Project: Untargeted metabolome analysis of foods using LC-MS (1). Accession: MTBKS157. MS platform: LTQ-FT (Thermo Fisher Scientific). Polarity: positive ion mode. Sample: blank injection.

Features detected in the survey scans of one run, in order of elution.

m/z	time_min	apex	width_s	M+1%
690.506	60.83	5.7e3	32	-
613.787	60.83	5.7e3	21	-
552.406	60.83	4.0e3	15	-
394.580	60.83	2.7e3	11	-
422.256	60.83	2.6e3	35	-
378.248	60.90	6.1e3	224	-
392.227	60.90	2.6e3	79	24
690.563	60.93	5.3e3	13	-
613.833	60.93	5.2e3	11	-
552.451	60.93	3.5e3	11	-
789.209	60.93	3.4e3	13	-
424.968	60.93	3.1e3	15	-
392.287	60.96	3.2e3	19	-
249.206	60.96	3.0e3	90	-
440.267	60.99	3.7e3	60	-
394.602	61.02	2.8e3	44	-
424.957	61.02	2.5e3	11	-
552.421	61.05	4.0e3	32	-
424.944	61.05	3.7e3	25	-
502.204	61.05	2.5e3	46	-
249.206	61.11	2.8e3	13	-
613.789	61.14	4.5e3	7	-
552.413	61.14	3.3e3	11	-
394.589	61.18	3.5e3	46	-
920.683	61.18	2.5e3	15	-
408.277	61.18	2.5e3	19	-
364.269	61.21	2.5e3	63	-
1104.824	61.24	2.5e3	32	-
552.428	61.27	4.1e3	29	-
198.185	61.31	2.4e3	48	-
613.818	61.34	5.9e3	12	-
552.437	61.34	3.7e3	14	-
422.256	61.40	2.5e3	21	-
789.162	61.43	4.7e3	42	-
424.938	61.43	2.6e3	25	-
460.367	61.50	2.6e3	56	-
482.099	61.56	2.4e3	210	-
249.206	61.59	3.7e3	27	-
789.189	61.63	4.8e3	23	-
552.443	61.63	4.4e3	14	-
1381.037	61.63	3.4e3	18	-
424.960	61.63	3.3e3	16	-
1104.843	61.63	2.8e3	24	-
440.267	61.66	3.6e3	35	-
690.519	61.69	4.7e3	8	-
266.232	61.76	2.7e3	25	-
613.833	61.79	5.8e3	12	-
690.563	61.79	5.5e3	10	-
789.204	61.79	3.9e3	16	-
552.453	61.79	3.7e3	6	-
396.259	61.79	3.2e3	30	-
424.966	61.79	2.9e3	12	-
424.953	61.86	3.5e3	8	-
394.601	61.86	3.4e3	24	-
920.715	61.86	2.9e3	8	-
690.552	61.89	4.9e3	22	-
249.206	61.92	3.6e3	62	-
789.170	61.99	4.9e3	16	-
552.426	61.99	4.3e3	21	-
394.596	61.99	3.5e3	22	-
422.256	61.99	2.9e3	14	-
502.208	61.99	2.5e3	25	-
424.945	62.02	2.9e3	18	-
357.245	62.12	2.7e3	27	-
552.414	62.15	4.0e3	22	-
394.585	62.15	2.9e3	18	-
396.259	62.15	2.6e3	20	-
789.151	62.18	4.5e3	37	-
440.267	62.18	3.3e3	10	-
360.238	62.18	2.6e3	14	-
613.779	62.21	6.1e3	10	-
552.404	62.21	3.8e3	10	-
424.929	62.21	3.5e3	8	-
394.578	62.21	3.1e3	8	-
460.340	62.21	2.8e3	10	-
502.185	62.21	2.5e3	8	-
613.791	62.25	5.6e3	20	-
424.934	62.25	2.5e3	24	-
198.185	62.25	2.5e3	33	-
392.287	62.32	3.6e3	102	-
424.937	62.32	3.3e3	48	-
394.584	62.32	3.0e3	44	-
789.171	62.38	4.5e3	8	-
440.267	62.38	3.4e3	14	-
392.264	62.41	2.5e3	47	-
613.774	62.51	6.1e3	17	-
552.397	62.51	4.1e3	28	-
460.333	62.51	2.5e3	27	-
613.817	62.60	2.7e3	8	-
343.266	62.60	2.5e3	32	-
789.163	62.63	4.9e3	19	-
552.420	62.63	4.1e3	9	-
424.941	62.63	3.7e3	11	-
1380.989	62.63	3.4e3	17	-
394.589	62.63	3.3e3	17	-
1104.808	62.63	2.9e3	21	-
920.683	62.63	2.8e3	17	-
460.351	62.63	2.8e3	15	-
325.210	62.63	2.6e3	44	-
502.202	62.63	2.5e3	26	-
